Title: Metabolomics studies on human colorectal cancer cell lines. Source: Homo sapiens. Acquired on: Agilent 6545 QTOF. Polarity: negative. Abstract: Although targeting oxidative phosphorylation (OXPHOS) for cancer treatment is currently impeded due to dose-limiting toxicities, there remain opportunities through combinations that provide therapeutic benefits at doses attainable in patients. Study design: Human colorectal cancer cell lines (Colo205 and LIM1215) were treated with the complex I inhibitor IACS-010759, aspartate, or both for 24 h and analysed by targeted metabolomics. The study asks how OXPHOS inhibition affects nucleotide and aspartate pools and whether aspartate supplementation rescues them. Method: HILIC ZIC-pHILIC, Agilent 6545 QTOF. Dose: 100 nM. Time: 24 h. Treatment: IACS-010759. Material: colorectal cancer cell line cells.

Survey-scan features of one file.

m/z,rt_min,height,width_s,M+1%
342.025,2.09,1.7e4,3,-
298.036,2.09,1.4e4,6,-
417.072,2.10,1.4e6,5,17
435.084,2.10,2.5e5,7,25
234.004,2.10,1.8e5,9,16
252.015,2.10,1.1e5,14,24
234.023,2.10,1.0e5,9,-
329.092,2.10,7.9e4,5,21
190.014,2.10,7.7e4,11,15
416.089,2.10,7.5e4,6,-
373.082,2.10,7.0e4,5,26
434.100,2.10,6.5e4,7,-
389.076,2.10,5.5e4,4,-
326.030,2.10,5.5e4,7,-
616.065,2.10,5.3e4,5,28
433.066,2.10,5.2e4,5,-
146.025,2.10,5.0e4,11,13
799.132,2.10,4.9e4,5,49
329.113,2.10,3.8e4,5,22
190.031,2.10,3.8e4,9,13
708.093,2.10,3.2e4,5,-
634.076,2.10,3.1e4,5,-
391.095,2.10,3.0e4,5,-
433.089,2.10,2.6e4,6,-
717.102,2.10,2.5e4,3,70
608.104,2.10,2.3e4,3,55
508.064,2.10,2.0e4,5,-
517.068,2.10,2.0e4,5,-
138.020,2.10,1.9e4,7,-
818.147,2.10,1.8e4,6,-
407.089,2.10,1.7e4,5,-
599.098,2.10,1.7e4,7,72
344.041,2.10,1.7e4,11,23
372.098,2.10,1.6e4,4,-
516.571,2.10,1.6e4,4,-
233.020,2.10,1.6e4,14,-
507.562,2.10,1.5e4,6,-
652.086,2.10,1.4e4,7,-
617.165,2.10,1.4e4,7,44
224.020,2.10,1.2e4,9,-
